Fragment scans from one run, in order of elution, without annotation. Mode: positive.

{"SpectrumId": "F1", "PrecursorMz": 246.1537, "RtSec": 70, "ms2": [[84.0502, 5], [84.9964, 100], [85.9999, 4], [86.0649, 2], [107.0560, 3], [129.0766, 2], [138.1006, 2], [144.0541, 3], [144.0776, 9], [156.1148, 4], [166.1035, 3], [187.0759, 10], [199.0663, 16], [246.1509, 6]]}

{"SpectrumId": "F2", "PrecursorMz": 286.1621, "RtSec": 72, "ms2": [[70.0303, 100], [84.0140, 15], [84.0489, 20], [86.0649, 49], [110.0406, 14], [112.0487, 14], [116.0427, 57], [127.0594, 100], [129.0764, 22], [155.0579, 32], [173.0700, 36], [197.1450, 66], [225.1415, 50], [229.1370, 36]]}

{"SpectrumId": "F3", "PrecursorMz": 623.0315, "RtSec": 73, "ms2": [[289.9315, 6], [331.9436, 9], [351.9473, 7], [393.9641, 16], [413.9714, 10], [415.9641, 13], [455.9811, 14], [457.9747, 6], [475.9892, 20], [477.9840, 37], [540.0031, 92], [541.0084, 9], [558.0184, 24], [623.0320, 100]]}

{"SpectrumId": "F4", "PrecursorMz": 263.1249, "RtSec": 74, "ms2": [[70.0310, 88], [84.0119, 21], [84.0481, 18], [86.0642, 44], [110.0429, 51], [118.0365, 41], [120.0529, 100], [122.0433, 22], [132.0537, 25], [144.0564, 43], [146.0347, 86], [170.0383, 38], [188.0500, 75], [189.0546, 19]]}

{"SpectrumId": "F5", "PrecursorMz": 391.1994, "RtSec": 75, "ms2": [[116.0427, 9], [164.0840, 13], [194.0979, 5], [212.1094, 17], [229.1370, 6], [230.1213, 100], [231.1250, 13], [242.0854, 6], [248.1329, 5], [307.1529, 34], [308.1559, 6], [309.1672, 5], [355.1765, 26], [373.1884, 6]]}

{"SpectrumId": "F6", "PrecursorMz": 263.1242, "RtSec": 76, "ms2": [[70.0311, 92], [86.0645, 15], [103.0241, 14], [110.0420, 14], [118.0397, 14], [120.0527, 100], [129.0744, 14], [130.0374, 11], [132.0537, 20], [144.0546, 22], [146.0351, 45], [159.0675, 18], [170.0375, 17], [188.0495, 44]]}

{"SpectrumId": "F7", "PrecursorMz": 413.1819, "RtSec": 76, "ms2": [[116.0439, 24], [127.0597, 38], [129.0751, 25], [136.0371, 24], [138.0272, 31], [155.0583, 66], [196.0744, 29], [251.1206, 39], [270.1172, 49], [293.1352, 37], [311.1317, 58], [316.1249, 25], [377.1590, 35], [413.1818, 100]]}

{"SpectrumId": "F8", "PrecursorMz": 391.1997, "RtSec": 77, "ms2": [[116.0427, 10], [164.0841, 14], [194.0975, 6], [212.1100, 18], [229.1367, 5], [230.1215, 100], [231.1248, 13], [242.0856, 6], [248.1332, 5], [307.1530, 34], [308.1561, 5], [309.1674, 5], [355.1766, 28], [373.1883, 6]]}

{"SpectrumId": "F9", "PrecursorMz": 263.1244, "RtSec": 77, "ms2": [[70.0313, 55], [84.0121, 8], [84.0499, 11], [86.0644, 18], [103.0251, 18], [110.0426, 16], [118.0371, 16], [120.0535, 100], [132.0539, 11], [146.0355, 52], [159.0694, 13], [170.0377, 29], [188.0511, 42], [189.0510, 9]]}

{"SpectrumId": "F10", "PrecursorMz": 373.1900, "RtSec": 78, "ms2": [[70.0311, 12], [84.0484, 23], [86.0646, 29], [116.0427, 39], [129.0761, 21], [136.0479, 14], [164.0848, 18], [194.0985, 15], [212.1114, 22], [214.1278, 11], [230.1209, 100], [231.1209, 13], [307.1535, 30], [355.1764, 14]]}

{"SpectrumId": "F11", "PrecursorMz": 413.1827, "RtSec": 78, "ms2": [[70.0307, 22], [116.0430, 26], [127.0595, 27], [129.0770, 20], [138.0270, 25], [155.0577, 38], [196.0753, 22], [251.1207, 50], [270.1177, 33], [293.1321, 39], [311.1295, 39], [316.1247, 30], [377.1577, 31], [413.1829, 100]]}

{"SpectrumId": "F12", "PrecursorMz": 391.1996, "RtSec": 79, "ms2": [[116.0427, 10], [164.0841, 13], [194.0973, 5], [212.1096, 18], [229.1374, 7], [230.1214, 100], [231.1249, 12], [242.0858, 5], [248.1329, 6], [307.1528, 35], [308.1557, 6], [309.1676, 6], [355.1763, 28], [373.1880, 6]]}

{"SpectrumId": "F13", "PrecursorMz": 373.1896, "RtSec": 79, "ms2": [[70.0313, 15], [86.0640, 34], [116.0419, 24], [129.0759, 33], [143.0935, 11], [164.0839, 18], [185.0752, 11], [201.1041, 10], [212.1111, 24], [230.1213, 100], [231.1245, 13], [307.1533, 27], [355.1751, 22], [373.1879, 11]]}

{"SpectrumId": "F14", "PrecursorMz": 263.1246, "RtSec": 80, "ms2": [[70.0308, 51], [84.0486, 13], [86.0639, 14], [103.0253, 11], [110.0418, 9], [118.0381, 14], [120.0530, 100], [121.0562, 9], [132.0544, 11], [144.0565, 16], [146.0349, 44], [159.0664, 12], [170.0367, 17], [188.0502, 34]]}

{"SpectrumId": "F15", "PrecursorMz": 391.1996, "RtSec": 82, "ms2": [[116.0428, 10], [164.0844, 13], [194.0975, 5], [212.1096, 16], [229.1372, 6], [230.1215, 100], [231.1247, 13], [242.0858, 5], [248.1333, 5], [307.1528, 34], [308.1568, 6], [309.1672, 5], [355.1766, 26], [373.1878, 6]]}

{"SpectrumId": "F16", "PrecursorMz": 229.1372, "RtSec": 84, "ms2": [[70.0313, 41], [71.0363, 4], [72.0470, 4], [84.0487, 13], [84.9954, 5], [86.0653, 66], [87.0695, 4], [116.0426, 100], [117.0470, 5], [127.0081, 8], [141.0779, 5], [144.0403, 4], [185.0864, 7], [229.1366, 6]]}

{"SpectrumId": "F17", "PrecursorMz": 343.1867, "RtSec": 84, "ms2": [[70.0312, 41], [86.0640, 25], [110.0426, 21], [116.0430, 32], [127.0598, 20], [141.0782, 31], [152.1185, 20], [155.0587, 27], [155.0945, 43], [183.0920, 31], [185.0715, 21], [200.1198, 100], [212.0802, 23], [229.1360, 40]]}

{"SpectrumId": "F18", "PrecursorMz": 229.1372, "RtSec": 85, "ms2": [[70.0313, 43], [71.0312, 5], [84.0487, 8], [84.9980, 6], [86.0650, 39], [98.0282, 5], [110.0419, 7], [116.0422, 100], [118.0366, 4], [127.0050, 21], [135.0567, 4], [156.0551, 4], [185.0867, 15], [186.0837, 5]]}

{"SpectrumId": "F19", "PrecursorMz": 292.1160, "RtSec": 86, "ms2": [[91.0233, 7], [118.0364, 10], [119.0214, 8], [120.0526, 13], [130.0377, 7], [132.0543, 9], [136.0501, 32], [144.0554, 13], [146.0355, 44], [159.0679, 17], [170.0372, 8], [188.0496, 100], [189.0534, 13], [221.1464, 21]]}

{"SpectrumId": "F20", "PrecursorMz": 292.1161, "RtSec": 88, "ms2": [[118.0377, 8], [119.0213, 8], [120.0530, 17], [130.0397, 8], [132.0546, 10], [136.0498, 33], [144.0557, 15], [146.0353, 44], [147.0371, 7], [159.0688, 18], [188.0501, 100], [189.0523, 9], [205.0771, 7], [221.1477, 15]]}

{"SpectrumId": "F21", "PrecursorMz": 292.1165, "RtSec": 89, "ms2": [[91.0225, 8], [119.0205, 9], [120.0528, 17], [130.0388, 9], [132.0539, 11], [136.0502, 31], [144.0562, 11], [146.0356, 48], [159.0677, 11], [170.0379, 9], [188.0502, 100], [189.0525, 8], [205.0783, 6], [221.1465, 16]]}

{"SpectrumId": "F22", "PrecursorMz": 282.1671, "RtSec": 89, "ms2": [[70.0313, 22], [83.0280, 20], [84.0484, 33], [95.0298, 49], [109.0470, 43], [110.0440, 100], [124.0598, 31], [129.0759, 48], [152.0699, 54], [156.0538, 21], [165.0791, 65], [237.1427, 21], [238.1734, 52], [282.1672, 97]]}

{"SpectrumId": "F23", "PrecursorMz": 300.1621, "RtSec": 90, "ms2": [[86.0649, 2], [99.9917, 2], [110.0426, 10], [127.0056, 100], [128.0091, 7], [129.0020, 4], [129.0750, 2], [197.0906, 41], [198.0934, 3], [199.0886, 2], [213.0865, 2], [252.1537, 12], [256.1686, 8], [298.1642, 3]]}

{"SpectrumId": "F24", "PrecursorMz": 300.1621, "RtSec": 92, "ms2": [[70.0309, 3], [86.0644, 3], [95.0297, 4], [110.0426, 19], [127.0056, 100], [128.0092, 6], [129.0023, 3], [197.0903, 39], [198.0918, 3], [252.1550, 22], [253.1565, 3], [254.0670, 3], [256.1684, 9], [298.1630, 5]]}

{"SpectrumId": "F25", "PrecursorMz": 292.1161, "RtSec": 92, "ms2": [[91.0226, 5], [118.0383, 9], [119.0218, 6], [120.0533, 20], [130.0364, 6], [132.0549, 10], [136.0497, 39], [144.0561, 14], [146.0355, 45], [159.0692, 13], [170.0376, 7], [188.0500, 100], [189.0542, 8], [221.1453, 7]]}

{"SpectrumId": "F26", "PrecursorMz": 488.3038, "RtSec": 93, "ms2": [[84.0481, 22], [86.0647, 42], [110.0425, 25], [129.0760, 63], [130.0601, 31], [147.0884, 79], [155.0562, 15], [183.1286, 31], [201.1047, 71], [229.1010, 48], [260.1817, 100], [261.1871, 18], [375.2143, 41], [488.3047, 58]]}

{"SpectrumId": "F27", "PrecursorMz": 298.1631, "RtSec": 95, "ms2": [[83.0279, 6], [93.0138, 6], [95.0296, 7], [110.0427, 76], [111.0273, 5], [116.0427, 6], [120.0532, 8], [127.0058, 41], [156.0524, 8], [197.0902, 12], [224.1334, 6], [252.1548, 100], [253.1577, 11], [298.1636, 27]]}

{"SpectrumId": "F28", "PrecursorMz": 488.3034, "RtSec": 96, "ms2": [[84.0480, 14], [86.0640, 28], [110.0429, 21], [116.0427, 13], [129.0759, 46], [130.0607, 48], [147.0881, 74], [183.1280, 16], [201.1032, 47], [227.0843, 12], [229.1017, 33], [260.1808, 100], [375.2158, 25], [488.3022, 50]]}

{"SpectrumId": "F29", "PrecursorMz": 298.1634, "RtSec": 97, "ms2": [[70.0322, 6], [83.0279, 7], [93.0137, 7], [95.0300, 12], [110.0424, 74], [111.0456, 6], [127.0057, 17], [156.0525, 7], [197.0900, 7], [224.1352, 5], [237.1440, 5], [252.1550, 100], [253.1561, 14], [298.1626, 33]]}

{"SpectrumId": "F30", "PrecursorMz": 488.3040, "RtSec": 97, "ms2": [[84.0483, 15], [86.0646, 76], [110.0421, 50], [116.0443, 18], [129.0755, 63], [130.0612, 39], [147.0891, 74], [183.1279, 21], [201.1032, 66], [226.0979, 14], [229.1002, 54], [260.1808, 100], [375.2180, 28], [488.3036, 46]]}

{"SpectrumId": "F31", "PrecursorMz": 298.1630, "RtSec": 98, "ms2": [[70.0314, 5], [83.0271, 6], [86.0640, 7], [93.0139, 5], [95.0296, 8], [110.0425, 65], [116.0421, 6], [127.0063, 9], [156.0535, 6], [224.1345, 5], [237.1422, 8], [252.1546, 100], [253.1570, 11], [298.1628, 26]]}

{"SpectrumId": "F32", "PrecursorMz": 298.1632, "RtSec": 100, "ms2": [[83.0281, 6], [86.0649, 6], [93.0126, 6], [95.0298, 10], [110.0428, 74], [116.0434, 6], [127.0057, 8], [156.0507, 4], [224.1337, 6], [237.1402, 4], [252.1542, 100], [253.1531, 9], [254.0636, 5], [298.1633, 31]]}

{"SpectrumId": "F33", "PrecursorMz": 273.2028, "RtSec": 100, "ms2": [[84.0483, 54], [91.0234, 25], [98.0660, 21], [114.0635, 13], [118.0374, 13], [128.0435, 13], [130.0585, 12], [136.0498, 56], [142.0616, 43], [144.0561, 18], [146.0356, 64], [159.0686, 15], [170.0380, 14], [188.0497, 100]]}

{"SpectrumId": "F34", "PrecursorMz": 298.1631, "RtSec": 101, "ms2": [[70.0309, 6], [86.0646, 12], [93.0132, 8], [95.0304, 11], [110.0426, 93], [111.0443, 7], [116.0424, 9], [127.0057, 8], [136.0494, 8], [156.0514, 9], [224.1320, 6], [252.1554, 100], [253.1560, 10], [298.1639, 33]]}

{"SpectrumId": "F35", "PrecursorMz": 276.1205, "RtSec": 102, "ms2": [[110.0429, 3], [118.0376, 16], [130.0390, 9], [132.0542, 12], [142.0400, 5], [143.0469, 3], [144.0560, 19], [146.0354, 64], [147.0397, 6], [159.0668, 9], [170.0374, 10], [188.0497, 100], [189.0522, 12], [205.0775, 6]]}

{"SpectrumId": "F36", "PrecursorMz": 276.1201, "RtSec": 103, "ms2": [[110.0437, 6], [116.0413, 4], [118.0373, 17], [130.0377, 7], [132.0543, 14], [143.0493, 4], [144.0551, 24], [146.0355, 58], [147.0388, 5], [159.0682, 11], [170.0386, 5], [188.0499, 100], [189.0515, 11], [205.0780, 7]]}

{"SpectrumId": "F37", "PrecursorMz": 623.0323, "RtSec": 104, "ms2": [[289.9300, 6], [291.9275, 4], [331.9426, 9], [351.9508, 6], [393.9638, 15], [413.9706, 12], [415.9657, 10], [455.9793, 11], [475.9875, 19], [477.9839, 31], [540.0035, 80], [541.0089, 8], [558.0154, 27], [623.0319, 100]]}

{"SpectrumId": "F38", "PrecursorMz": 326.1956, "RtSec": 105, "ms2": [[70.0309, 29], [72.0463, 11], [84.0489, 16], [86.0645, 17], [110.0424, 14], [116.0420, 10], [126.0280, 11], [127.0065, 12], [130.0613, 10], [201.1025, 10], [225.0872, 14], [229.1378, 100], [230.1213, 12], [326.1937, 16]]}

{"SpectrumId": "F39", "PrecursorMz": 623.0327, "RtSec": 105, "ms2": [[289.9294, 6], [331.9419, 7], [351.9500, 5], [393.9624, 15], [395.9589, 4], [413.9723, 10], [415.9663, 11], [455.9825, 17], [475.9890, 17], [477.9837, 28], [540.0035, 80], [541.0056, 8], [558.0125, 23], [623.0309, 100]]}

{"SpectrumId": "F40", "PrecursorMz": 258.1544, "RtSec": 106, "ms2": [[70.0300, 8], [84.0130, 7], [84.0485, 14], [84.9965, 100], [104.0780, 10], [105.0399, 22], [110.0413, 11], [120.0541, 8], [124.0124, 18], [144.0765, 7], [168.1164, 8], [170.0368, 10], [196.1126, 9], [199.0764, 11]]}

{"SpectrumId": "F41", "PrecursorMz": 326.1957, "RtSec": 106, "ms2": [[70.0310, 35], [84.0491, 10], [86.0652, 11], [95.0294, 9], [98.0301, 13], [110.0433, 11], [120.0533, 14], [129.0753, 11], [183.1287, 13], [225.0875, 14], [229.1379, 100], [230.1390, 14], [280.1506, 13], [326.1967, 13]]}

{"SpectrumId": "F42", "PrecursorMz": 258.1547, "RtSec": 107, "ms2": [[84.0488, 14], [84.9960, 100], [86.0650, 9], [104.0751, 8], [105.0409, 29], [110.0428, 19], [116.0421, 8], [120.0518, 7], [124.9705, 9], [136.0507, 7], [168.1152, 7], [170.0396, 9], [196.1139, 13], [199.0761, 11]]}

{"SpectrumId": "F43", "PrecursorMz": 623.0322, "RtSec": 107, "ms2": [[289.9304, 6], [331.9419, 8], [351.9508, 7], [393.9612, 16], [413.9699, 10], [415.9662, 6], [455.9827, 11], [457.9774, 6], [475.9876, 20], [477.9854, 29], [540.0037, 81], [541.0060, 12], [558.0131, 27], [623.0330, 100]]}

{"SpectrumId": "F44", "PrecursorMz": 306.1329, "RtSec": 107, "ms2": [[74.0265, 4], [86.0655, 4], [118.0387, 5], [130.0398, 10], [132.0541, 7], [136.0497, 5], [144.0562, 13], [146.0352, 30], [159.0683, 12], [170.0377, 5], [188.0493, 100], [189.0548, 8], [202.0261, 4], [205.0773, 8]]}

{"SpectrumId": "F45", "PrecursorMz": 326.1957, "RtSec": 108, "ms2": [[70.0311, 47], [84.0490, 14], [86.0642, 17], [98.0299, 12], [110.0416, 10], [120.0549, 9], [127.0053, 9], [129.0760, 10], [130.0597, 10], [183.1264, 10], [229.1368, 100], [230.1356, 10], [280.1510, 34], [326.1950, 13]]}

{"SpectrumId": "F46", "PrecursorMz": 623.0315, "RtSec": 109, "ms2": [[289.9326, 5], [331.9424, 9], [351.9492, 7], [393.9616, 13], [413.9699, 11], [415.9657, 9], [455.9813, 16], [457.9769, 4], [475.9875, 18], [477.9841, 31], [540.0021, 76], [541.0030, 7], [558.0128, 22], [623.0308, 100]]}

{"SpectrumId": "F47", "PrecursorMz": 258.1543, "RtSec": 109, "ms2": [[84.0483, 10], [84.9963, 100], [86.0645, 9], [105.0399, 10], [110.0421, 15], [124.0137, 9], [124.9721, 7], [129.0766, 11], [144.0751, 13], [168.1158, 11], [170.0388, 15], [184.0541, 9], [196.1126, 10], [199.0762, 10]]}

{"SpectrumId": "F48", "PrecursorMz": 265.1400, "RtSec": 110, "ms2": [[70.0308, 8], [72.0465, 17], [84.0510, 4], [86.0641, 6], [103.0255, 12], [110.0427, 6], [116.0427, 16], [120.0532, 100], [121.0558, 6], [136.0370, 7], [146.0328, 4], [153.0773, 9], [161.0382, 4], [166.0637, 6]]}

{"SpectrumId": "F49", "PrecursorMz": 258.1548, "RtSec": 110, "ms2": [[70.0306, 8], [84.9964, 100], [86.0628, 8], [110.0422, 17], [124.0131, 8], [124.9694, 7], [130.0396, 7], [142.0378, 7], [146.0383, 8], [168.1148, 14], [170.0369, 17], [196.1148, 10], [199.0762, 14], [258.1542, 15]]}

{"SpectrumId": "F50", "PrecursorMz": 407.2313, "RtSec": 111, "ms2": [[86.0647, 18], [136.0500, 13], [164.0836, 47], [168.0791, 12], [188.0487, 13], [194.0985, 17], [196.1133, 30], [212.1099, 40], [230.1211, 100], [231.1241, 11], [323.1851, 82], [324.1885, 22], [353.1924, 14], [371.2092, 29]]}

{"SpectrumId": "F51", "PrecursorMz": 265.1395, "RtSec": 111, "ms2": [[70.0306, 5], [72.0473, 16], [84.0490, 4], [103.0236, 9], [105.0408, 3], [110.0423, 4], [116.0429, 16], [120.0537, 100], [121.0565, 5], [129.0762, 4], [132.0558, 3], [136.0357, 7], [153.0798, 8], [166.0635, 4]]}

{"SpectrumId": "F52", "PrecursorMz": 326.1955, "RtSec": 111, "ms2": [[70.0316, 26], [86.0641, 12], [110.0419, 26], [127.0051, 11], [129.0762, 13], [147.0890, 11], [183.1283, 14], [185.0769, 11], [225.0874, 12], [229.1367, 100], [230.1261, 12], [262.1395, 11], [280.1514, 92], [281.1557, 11]]}

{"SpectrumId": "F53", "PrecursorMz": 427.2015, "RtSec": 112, "ms2": [[110.0423, 22], [120.0535, 23], [150.0672, 56], [198.0930, 22], [216.1047, 67], [264.1083, 17], [309.1133, 76], [325.1138, 30], [327.1280, 100], [343.1545, 82], [344.1590, 26], [373.1668, 27], [386.2016, 27], [391.1783, 22]]}

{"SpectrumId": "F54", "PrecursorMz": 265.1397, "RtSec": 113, "ms2": [[70.0316, 5], [72.0472, 13], [84.0480, 5], [84.9951, 2], [86.0635, 4], [103.0237, 11], [110.0429, 3], [116.0433, 19], [120.0530, 100], [121.0563, 8], [132.0557, 3], [136.0356, 5], [153.0786, 12], [166.0623, 3]]}

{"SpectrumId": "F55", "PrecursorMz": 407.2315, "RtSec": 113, "ms2": [[86.0647, 21], [136.0495, 15], [164.0844, 46], [194.0979, 16], [196.1137, 22], [210.0926, 12], [212.1096, 31], [230.1222, 100], [231.1235, 17], [245.1693, 14], [323.1854, 87], [324.1885, 15], [353.1976, 14], [371.2074, 31]]}

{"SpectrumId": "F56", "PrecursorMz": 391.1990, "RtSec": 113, "ms2": [[86.0651, 12], [116.0422, 14], [129.0775, 11], [159.0672, 11], [164.0849, 11], [212.1090, 20], [229.1369, 7], [230.1219, 100], [231.1240, 12], [242.0872, 8], [307.1522, 38], [308.1580, 7], [355.1761, 25], [373.1875, 8]]}

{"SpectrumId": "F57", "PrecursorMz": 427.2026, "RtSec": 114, "ms2": [[86.0648, 15], [120.0543, 17], [150.0666, 47], [198.0912, 19], [216.1038, 71], [264.1087, 26], [309.1145, 79], [325.1104, 27], [327.1257, 100], [328.1293, 16], [341.1371, 15], [343.1562, 74], [386.2007, 20], [391.1766, 25]]}

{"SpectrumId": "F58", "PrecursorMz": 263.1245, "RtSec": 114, "ms2": [[70.0308, 6], [72.0467, 6], [84.0493, 4], [86.0651, 4], [93.0374, 3], [103.0240, 11], [104.0265, 3], [110.0424, 3], [116.0428, 22], [120.0531, 100], [121.0571, 8], [142.0396, 3], [170.0385, 11], [188.0493, 2]]}

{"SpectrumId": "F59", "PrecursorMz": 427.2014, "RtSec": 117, "ms2": [[127.0059, 26], [129.0757, 18], [150.0675, 53], [198.0909, 21], [216.1047, 64], [309.1155, 86], [310.1199, 17], [325.1097, 24], [327.1259, 100], [343.1550, 87], [344.1547, 20], [373.1652, 19], [386.2010, 23], [391.1759, 29]]}

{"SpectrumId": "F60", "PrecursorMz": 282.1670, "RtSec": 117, "ms2": [[84.0486, 3], [86.0648, 3], [95.0286, 5], [99.0510, 3], [110.0417, 15], [127.0850, 4], [165.0789, 4], [209.1469, 5], [221.1459, 9], [236.1584, 100], [237.1583, 9], [238.0707, 3], [238.1697, 3], [282.1657, 12]]}

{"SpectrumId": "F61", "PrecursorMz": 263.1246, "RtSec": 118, "ms2": [[70.0307, 8], [72.0470, 5], [84.0483, 2], [86.0651, 3], [93.0397, 2], [103.0249, 13], [104.0250, 2], [110.0424, 2], [116.0428, 24], [120.0534, 100], [121.0568, 5], [153.0768, 2], [166.0615, 2], [170.0375, 3]]}

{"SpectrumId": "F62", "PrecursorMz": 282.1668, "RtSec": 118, "ms2": [[83.0278, 2], [95.0304, 2], [99.0513, 2], [110.0428, 14], [120.0545, 2], [127.0848, 4], [165.0795, 3], [209.1454, 5], [218.1458, 3], [221.1470, 11], [236.1586, 100], [237.1606, 10], [238.1741, 3], [282.1662, 9]]}

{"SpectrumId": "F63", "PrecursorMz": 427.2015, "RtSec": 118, "ms2": [[120.0535, 20], [150.0671, 64], [180.0805, 26], [182.0970, 23], [198.0907, 22], [216.1046, 80], [264.1087, 22], [309.1140, 81], [325.1092, 43], [327.1262, 89], [343.1550, 100], [344.1566, 24], [386.2036, 32], [391.1775, 21]]}

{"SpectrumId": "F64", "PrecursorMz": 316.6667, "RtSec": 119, "ms2": [[70.0308, 28], [72.0459, 20], [86.0642, 84], [110.0420, 27], [116.0426, 66], [120.0529, 19], [129.0765, 25], [156.0525, 18], [158.0219, 28], [171.1270, 18], [173.1060, 100], [186.0198, 22], [202.0816, 62], [246.0743, 19]]}

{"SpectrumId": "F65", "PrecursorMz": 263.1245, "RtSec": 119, "ms2": [[70.0310, 7], [72.0465, 6], [84.0120, 1], [84.0495, 3], [86.0641, 2], [93.0382, 3], [103.0243, 11], [104.0283, 1], [105.0411, 2], [110.0422, 2], [116.0426, 24], [120.0534, 100], [121.0563, 8], [166.0635, 2]]}

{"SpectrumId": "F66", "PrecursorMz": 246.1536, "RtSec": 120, "ms2": [[70.0319, 3], [84.0488, 3], [84.9963, 100], [85.0333, 3], [85.9984, 5], [86.0650, 7], [99.0143, 10], [129.0762, 10], [130.0413, 5], [144.0768, 13], [185.0843, 3], [187.0760, 12], [244.1003, 4], [246.1537, 8]]}

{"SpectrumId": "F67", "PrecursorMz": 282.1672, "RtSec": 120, "ms2": [[84.0485, 2], [95.0278, 2], [110.0430, 13], [122.0445, 2], [127.0861, 3], [165.0797, 3], [209.1466, 4], [218.1450, 2], [221.1469, 8], [236.1588, 100], [237.1607, 13], [238.1708, 3], [262.1284, 2], [282.1668, 12]]}

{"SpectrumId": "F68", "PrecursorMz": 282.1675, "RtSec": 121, "ms2": [[71.0511, 1], [84.0486, 2], [99.0503, 2], [110.0424, 12], [122.0418, 2], [127.0845, 3], [165.0799, 5], [209.1461, 4], [218.1477, 2], [221.1465, 8], [236.1592, 100], [237.1605, 10], [238.0686, 2], [282.1666, 12]]}

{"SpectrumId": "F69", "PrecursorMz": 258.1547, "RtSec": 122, "ms2": [[70.0305, 5], [84.0482, 4], [84.9964, 100], [86.0000, 4], [86.0652, 4], [110.0431, 9], [116.0419, 3], [120.0554, 4], [144.0770, 10], [166.0396, 3], [168.1152, 5], [196.1112, 4], [199.0767, 10], [258.1541, 12]]}

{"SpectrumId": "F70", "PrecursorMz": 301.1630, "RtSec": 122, "ms2": [[70.0313, 7], [84.0487, 13], [86.0652, 10], [94.9932, 17], [98.0659, 14], [110.0426, 11], [116.0419, 16], [128.0440, 24], [130.0727, 7], [157.1097, 8], [158.0691, 8], [158.0941, 100], [159.0953, 7], [175.0983, 7]]}

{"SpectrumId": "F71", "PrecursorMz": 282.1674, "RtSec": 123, "ms2": [[71.0511, 2], [95.0298, 3], [99.0500, 2], [110.0425, 14], [127.0848, 3], [165.0797, 4], [209.1455, 4], [218.1463, 2], [221.1466, 8], [236.1587, 100], [237.1610, 12], [238.0699, 4], [238.1694, 2], [282.1667, 10]]}

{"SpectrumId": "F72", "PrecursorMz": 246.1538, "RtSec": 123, "ms2": [[70.0312, 5], [83.0278, 4], [84.0107, 3], [84.0478, 8], [84.9962, 100], [85.0330, 4], [86.0643, 15], [99.0139, 7], [120.0553, 12], [129.0752, 8], [130.0648, 3], [144.0772, 5], [187.0759, 5], [246.1516, 5]]}

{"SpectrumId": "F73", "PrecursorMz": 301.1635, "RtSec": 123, "ms2": [[70.0306, 8], [84.0487, 8], [86.0644, 7], [94.9932, 11], [98.0663, 16], [100.0463, 7], [110.0426, 7], [113.0062, 9], [116.0428, 14], [128.0439, 16], [158.0710, 6], [158.0942, 100], [159.0959, 7], [281.1367, 5]]}

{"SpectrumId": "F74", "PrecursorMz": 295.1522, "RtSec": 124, "ms2": [[70.0312, 4], [84.0484, 4], [86.0653, 5], [91.0233, 19], [94.9938, 4], [110.0428, 4], [112.0592, 2], [119.0219, 28], [120.0259, 2], [120.0525, 4], [129.0754, 6], [136.0501, 100], [137.0518, 9], [295.1535, 4]]}

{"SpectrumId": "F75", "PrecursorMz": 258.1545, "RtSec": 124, "ms2": [[84.0485, 6], [84.9962, 100], [85.9988, 6], [86.0637, 5], [100.0107, 5], [104.0778, 5], [110.0415, 11], [129.0755, 6], [144.0759, 8], [168.1152, 13], [185.0854, 6], [196.1147, 6], [199.0756, 15], [258.1548, 12]]}

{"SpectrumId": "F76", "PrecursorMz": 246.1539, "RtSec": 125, "ms2": [[70.0313, 9], [84.0105, 7], [84.0499, 14], [84.9962, 100], [86.0000, 6], [86.0643, 40], [91.0227, 13], [99.0151, 9], [120.0530, 12], [130.0376, 6], [141.0791, 5], [144.0776, 11], [187.0723, 7], [230.1081, 6]]}

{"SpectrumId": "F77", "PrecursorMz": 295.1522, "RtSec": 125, "ms2": [[70.0300, 2], [84.0134, 2], [84.0484, 4], [86.0649, 4], [91.0227, 17], [94.9941, 2], [110.0424, 5], [113.0052, 3], [119.0213, 16], [120.0531, 5], [129.0767, 4], [136.0499, 100], [137.0531, 9], [295.1508, 3]]}

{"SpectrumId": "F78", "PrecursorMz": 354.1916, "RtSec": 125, "ms2": [[70.0315, 20], [86.0637, 21], [110.0427, 25], [120.0522, 20], [136.0608, 92], [141.0664, 21], [166.0368, 30], [182.0714, 100], [197.1096, 34], [199.0890, 21], [215.1180, 19], [236.1598, 59], [241.1383, 85], [251.1615, 32]]}

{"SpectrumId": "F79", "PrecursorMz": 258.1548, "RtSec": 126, "ms2": [[69.0345, 4], [84.0488, 14], [84.9964, 100], [85.9996, 4], [86.0643, 6], [100.0095, 5], [110.0411, 6], [120.0536, 4], [144.0768, 6], [168.1154, 11], [184.0774, 5], [196.1121, 7], [199.0773, 9], [258.1534, 8]]}

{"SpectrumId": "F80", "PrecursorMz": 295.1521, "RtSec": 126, "ms2": [[70.0300, 3], [84.0484, 5], [86.0650, 2], [91.0230, 13], [94.9929, 3], [107.0218, 2], [110.0411, 3], [118.0363, 2], [119.0213, 18], [120.0530, 2], [121.0355, 2], [129.0760, 5], [136.0500, 100], [137.0528, 6]]}

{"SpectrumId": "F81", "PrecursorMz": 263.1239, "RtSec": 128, "ms2": [[70.0308, 6], [72.0470, 6], [93.0390, 2], [103.0243, 13], [104.0281, 1], [116.0424, 22], [117.0463, 1], [120.0532, 100], [121.0568, 8], [166.0627, 2]]}

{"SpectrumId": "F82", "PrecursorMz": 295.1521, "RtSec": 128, "ms2": [[70.0317, 3], [84.0125, 2], [84.0488, 4], [86.0647, 4], [91.0229, 19], [94.9925, 3], [110.0422, 5], [118.0380, 3], [119.0214, 23], [120.0539, 3], [121.0376, 2], [129.0771, 4], [136.0497, 100], [137.0537, 8]]}

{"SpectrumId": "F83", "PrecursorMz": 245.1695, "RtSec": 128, "ms2": [[84.0125, 27], [84.0505, 6], [84.9972, 30], [86.0647, 100], [95.0319, 6], [99.0143, 12], [110.0429, 10], [116.0409, 6], [120.0533, 14], [130.0394, 14], [132.0753, 10], [170.0367, 6], [197.0519, 22], [215.0639, 13]]}

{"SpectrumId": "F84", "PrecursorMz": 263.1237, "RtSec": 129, "ms2": [[70.0309, 7], [72.0467, 4], [91.0226, 1], [93.0392, 3], [103.0245, 12], [116.0427, 25], [117.0461, 1], [120.0532, 100], [121.0566, 7], [166.0624, 1]]}

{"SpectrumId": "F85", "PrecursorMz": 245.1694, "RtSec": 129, "ms2": [[70.0306, 10], [72.0470, 8], [84.0130, 21], [84.9958, 12], [86.0646, 100], [103.0255, 10], [110.0401, 10], [119.0587, 7], [120.0558, 15], [129.0767, 13], [130.0392, 11], [132.0542, 8], [197.0525, 27], [215.0626, 15]]}

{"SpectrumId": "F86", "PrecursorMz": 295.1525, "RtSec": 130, "ms2": [[70.0316, 7], [84.0494, 5], [91.0236, 15], [94.9923, 6], [110.0426, 7], [113.0054, 5], [119.0211, 20], [120.0537, 5], [129.0756, 7], [132.0535, 4], [136.0495, 100], [137.0517, 8], [207.0723, 4], [239.1570, 4]]}

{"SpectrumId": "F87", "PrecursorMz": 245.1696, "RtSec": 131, "ms2": [[70.0322, 6], [84.0115, 15], [84.0499, 7], [84.9973, 15], [86.0646, 100], [99.0139, 9], [105.0424, 6], [110.0417, 8], [120.0551, 11], [130.0240, 8], [132.0745, 10], [136.0335, 7], [197.0534, 12], [215.0630, 10]]}

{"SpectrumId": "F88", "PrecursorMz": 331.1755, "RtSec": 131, "ms2": [[70.0315, 26], [86.0643, 40], [110.0426, 100], [116.0422, 29], [120.0529, 23], [129.0752, 14], [138.0397, 14], [156.0529, 13], [173.1047, 26], [183.1276, 13], [235.1012, 28], [239.0974, 19], [253.1135, 25], [318.1458, 18]]}

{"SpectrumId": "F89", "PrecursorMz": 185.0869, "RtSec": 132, "ms2": [[84.0509, 2], [86.0655, 2], [91.0227, 8], [97.9375, 1], [103.0248, 5], [117.0292, 3], [118.0375, 14], [123.0527, 1], [127.0059, 1], [144.0432, 5], [157.0524, 39], [158.0559, 3], [170.0647, 1], [185.0865, 100]]}

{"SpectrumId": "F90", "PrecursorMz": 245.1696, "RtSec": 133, "ms2": [[69.0362, 5], [70.0307, 5], [84.0123, 9], [84.0495, 7], [84.9965, 10], [86.0649, 100], [105.0401, 9], [110.0419, 5], [136.0352, 5], [170.0385, 4], [197.0518, 11], [198.0534, 4], [209.1086, 4], [215.0645, 7]]}

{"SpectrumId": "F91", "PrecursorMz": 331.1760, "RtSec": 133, "ms2": [[70.0308, 31], [84.0491, 12], [86.0644, 35], [110.0425, 100], [116.0427, 34], [120.0529, 28], [129.0760, 18], [156.0533, 22], [173.1061, 33], [183.1275, 13], [235.1017, 28], [239.0963, 16], [253.1121, 24], [318.1432, 21]]}

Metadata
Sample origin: Clitocybe nuda
Acquired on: impact HD
This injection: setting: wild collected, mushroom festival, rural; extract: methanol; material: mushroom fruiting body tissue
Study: Mount Pisgah Mushrooms 2019 Samples
Keywords: Mushrooms, Mount Pisgah
